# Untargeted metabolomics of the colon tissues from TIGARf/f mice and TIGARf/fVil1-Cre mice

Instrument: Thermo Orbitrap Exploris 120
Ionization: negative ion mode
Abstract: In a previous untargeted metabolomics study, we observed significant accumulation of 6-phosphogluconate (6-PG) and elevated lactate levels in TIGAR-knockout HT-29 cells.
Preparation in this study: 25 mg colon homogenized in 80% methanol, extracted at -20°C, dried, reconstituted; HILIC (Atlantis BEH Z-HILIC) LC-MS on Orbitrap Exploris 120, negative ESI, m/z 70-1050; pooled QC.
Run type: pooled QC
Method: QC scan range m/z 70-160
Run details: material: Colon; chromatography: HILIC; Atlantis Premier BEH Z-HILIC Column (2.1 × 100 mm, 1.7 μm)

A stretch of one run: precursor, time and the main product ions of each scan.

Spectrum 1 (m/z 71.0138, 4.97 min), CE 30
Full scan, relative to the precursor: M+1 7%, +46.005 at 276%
59.5094 | 30; 71.0140 | 100

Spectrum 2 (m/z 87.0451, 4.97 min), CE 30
81.0500 | 100

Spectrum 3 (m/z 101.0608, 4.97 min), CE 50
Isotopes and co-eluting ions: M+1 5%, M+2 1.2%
61.9885 | 100; 94.0833 | 40

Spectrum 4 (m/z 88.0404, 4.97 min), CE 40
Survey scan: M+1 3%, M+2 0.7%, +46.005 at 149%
52.1446 | 4; 54.9076 | 4; 88.0404 | 100

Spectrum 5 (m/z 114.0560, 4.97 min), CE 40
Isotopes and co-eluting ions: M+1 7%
50.6836 | 15; 71.5947 | 15; 78.5770 | 13; 82.0845 | 14; 86.3018 | 14; 114.0565 | 100

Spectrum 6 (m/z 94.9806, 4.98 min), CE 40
76.9702 | 100; 94.9809 | 95

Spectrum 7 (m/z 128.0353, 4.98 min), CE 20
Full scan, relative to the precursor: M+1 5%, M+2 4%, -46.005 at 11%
59.5925 | 3; 74.8372 | 3; 81.4603 | 2; 83.4852 | 3; 84.8510 | 3; 128.0356 | 100

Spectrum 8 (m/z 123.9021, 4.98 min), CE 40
63.0057 | 9; 79.9325 | 11; 79.9572 | 11; 120.1209 | 8; 123.9020 | 100

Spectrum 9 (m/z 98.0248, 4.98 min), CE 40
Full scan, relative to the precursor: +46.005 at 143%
60.4076 | 11; 86.0809 | 10; 93.8796 | 11; 98.0249 | 100

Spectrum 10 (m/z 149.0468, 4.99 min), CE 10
61.9884 | 93; 63.9927 | 100; 78.0910 | 15; 149.0473 | 96

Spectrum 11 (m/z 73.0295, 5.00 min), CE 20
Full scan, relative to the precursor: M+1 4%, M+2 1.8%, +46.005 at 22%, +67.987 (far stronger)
57.6104 | 93; 61.9846 | 100

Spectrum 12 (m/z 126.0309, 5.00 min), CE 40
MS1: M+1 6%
50.1926 | 20; 120.2809 | 19; 126.0307 | 100

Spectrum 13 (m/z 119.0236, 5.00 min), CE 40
61.9885 | 44; 66.0098 | 77; 76.9701 | 100; 92.0130 | 18; 93.0210 | 30; 94.9808 | 25

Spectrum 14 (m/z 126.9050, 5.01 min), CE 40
50.0222 | 2; 59.0139 | 3; 126.9051 | 100

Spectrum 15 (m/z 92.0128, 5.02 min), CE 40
64.1395 | 22; 65.0146 | 68; 66.0098 | 100; 79.1640 | 21; 79.6624 | 24; 83.6549 | 21; 87.5628 | 19

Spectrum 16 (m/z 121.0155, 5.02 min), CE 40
61.9884 | 6; 93.0207 | 9; 94.0176 | 7; 94.0244 | 10; 121.0159 | 100

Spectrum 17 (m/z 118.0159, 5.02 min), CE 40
64.0070 | 5; 66.0100 | 8; 90.0101 | 31; 100.9264 | 22; 118.0160 | 100

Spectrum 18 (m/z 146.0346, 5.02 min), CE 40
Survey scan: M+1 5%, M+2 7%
61.9884 | 100; 65.8953 | 2; 66.0098 | 16; 92.0130 | 3; 118.0162 | 4; 119.0238 | 4; 146.0363 | 10

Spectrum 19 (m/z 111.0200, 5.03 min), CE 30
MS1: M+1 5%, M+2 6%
74.5832 | 10; 111.0202 | 100

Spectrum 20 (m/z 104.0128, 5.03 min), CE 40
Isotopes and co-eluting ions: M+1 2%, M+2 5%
58.1420 | 7; 73.7931 | 6; 75.2090 | 6; 95.2018 | 7; 104.0130 | 100

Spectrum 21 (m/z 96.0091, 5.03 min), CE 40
53.0795 | 14; 58.0720 | 14; 96.0091 | 100

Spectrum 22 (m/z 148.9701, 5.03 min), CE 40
53.9432 | 11; 61.9884 | 93; 63.9927 | 100; 93.0207 | 18; 134.0230 | 22

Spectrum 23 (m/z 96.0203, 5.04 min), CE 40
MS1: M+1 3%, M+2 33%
55.8903 | 2; 57.2134 | 2; 62.0179 | 2; 84.8036 | 2; 96.0204 | 100

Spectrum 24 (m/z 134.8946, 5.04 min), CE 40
66.0098 | 8; 92.0254 | 4; 93.0206 | 3; 99.9258 | 5; 108.0316 | 3; 108.0398 | 2; 134.8947 | 100

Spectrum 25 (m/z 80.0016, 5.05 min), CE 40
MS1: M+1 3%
54.7912 | 3; 63.7809 | 3; 72.4527 | 3; 73.4684 | 3; 80.0016 | 100

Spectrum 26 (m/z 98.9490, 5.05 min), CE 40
57.8546 | 4; 59.0139 | 27; 66.7935 | 4; 98.9491 | 100

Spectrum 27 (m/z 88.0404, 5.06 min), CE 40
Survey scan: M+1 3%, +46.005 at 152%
56.1393 | 4; 68.8728 | 3; 70.5919 | 4; 73.6750 | 4; 88.0405 | 100

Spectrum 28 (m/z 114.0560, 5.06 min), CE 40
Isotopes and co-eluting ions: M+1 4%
51.1833 | 14; 56.2847 | 14; 61.3789 | 13; 83.3853 | 14; 84.6436 | 11; 104.9226 | 12; 114.0561 | 100

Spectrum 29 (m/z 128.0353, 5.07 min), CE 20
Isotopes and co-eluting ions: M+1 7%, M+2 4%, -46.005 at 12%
99.9941 | 3; 128.0354 | 100

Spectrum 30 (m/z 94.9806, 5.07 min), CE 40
63.6974 | 11; 76.9701 | 100; 90.2603 | 12; 94.9808 | 76

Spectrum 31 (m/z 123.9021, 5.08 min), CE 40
51.6404 | 9; 53.9441 | 10; 75.4497 | 10; 123.9022 | 100

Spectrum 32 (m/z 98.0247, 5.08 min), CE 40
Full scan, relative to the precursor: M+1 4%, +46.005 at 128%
50.5166 | 15; 98.0246 | 100

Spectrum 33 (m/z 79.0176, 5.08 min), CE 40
53.0590 | 11; 59.3541 | 12; 61.5497 | 11; 68.4148 | 12; 71.9744 | 11; 79.0176 | 100

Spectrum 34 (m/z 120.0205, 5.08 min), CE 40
61.9884 | 37; 66.0098 | 13; 93.0208 | 100

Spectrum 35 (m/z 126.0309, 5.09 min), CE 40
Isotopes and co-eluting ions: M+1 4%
50.3917 | 16; 113.2007 | 19; 126.0309 | 100

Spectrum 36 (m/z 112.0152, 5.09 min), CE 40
68.0017 | 100; 112.0160 | 78

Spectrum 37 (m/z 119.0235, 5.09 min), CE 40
60.9751 | 16; 61.9884 | 34; 66.0097 | 93; 76.9701 | 100; 92.0131 | 24; 93.0206 | 23; 94.9806 | 21

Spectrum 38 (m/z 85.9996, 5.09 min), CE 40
79.9033 | 18; 80.6023 | 17; 84.3603 | 18; 85.9999 | 100

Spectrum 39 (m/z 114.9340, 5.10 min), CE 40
51.3785 | 7; 61.9989 | 8; 77.4396 | 7; 97.9315 | 21; 114.9348 | 100

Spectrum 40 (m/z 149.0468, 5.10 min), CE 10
61.9885 | 70; 63.9926 | 93; 149.0473 | 100

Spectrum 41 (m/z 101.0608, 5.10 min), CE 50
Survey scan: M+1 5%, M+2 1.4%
52.5678 | 39; 54.3161 | 39; 61.9884 | 100; 82.8041 | 37

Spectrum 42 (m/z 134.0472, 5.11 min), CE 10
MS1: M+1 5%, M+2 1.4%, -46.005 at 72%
107.0240 | 1; 134.0474 | 100

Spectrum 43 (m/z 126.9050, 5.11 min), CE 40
50.8675 | 2; 59.0139 | 3; 126.9051 | 100

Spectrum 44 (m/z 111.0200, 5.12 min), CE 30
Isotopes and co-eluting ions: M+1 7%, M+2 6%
58.2611 | 8; 111.0202 | 100

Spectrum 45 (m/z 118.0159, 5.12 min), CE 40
74.0246 | 6; 90.0097 | 31; 100.9262 | 20; 118.0160 | 100

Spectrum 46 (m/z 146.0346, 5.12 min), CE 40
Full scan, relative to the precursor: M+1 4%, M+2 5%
61.9884 | 100; 66.0098 | 19; 92.0132 | 3; 92.0890 | 2; 102.1011 | 2; 106.1326 | 2; 118.0162 | 6; 119.0238 | 4; 146.0367 | 11

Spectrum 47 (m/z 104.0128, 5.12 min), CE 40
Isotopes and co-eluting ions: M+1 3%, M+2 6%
69.8147 | 6; 104.0129 | 100

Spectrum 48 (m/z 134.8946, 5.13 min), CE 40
53.0073 | 1; 66.0098 | 19; 81.0507 | 1; 92.0257 | 5; 93.0208 | 10; 99.9259 | 6; 108.0317 | 8; 108.0396 | 2; 134.8948 | 100

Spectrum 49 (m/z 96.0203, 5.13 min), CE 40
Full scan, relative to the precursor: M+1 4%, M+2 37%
57.5051 | 2; 96.0204 | 100

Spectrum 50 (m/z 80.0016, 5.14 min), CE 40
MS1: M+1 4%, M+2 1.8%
58.0589 | 3; 64.3809 | 3; 65.6933 | 3; 80.0017 | 100

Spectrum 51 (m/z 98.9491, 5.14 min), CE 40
59.0138 | 36; 71.0140 | 5; 98.9490 | 100
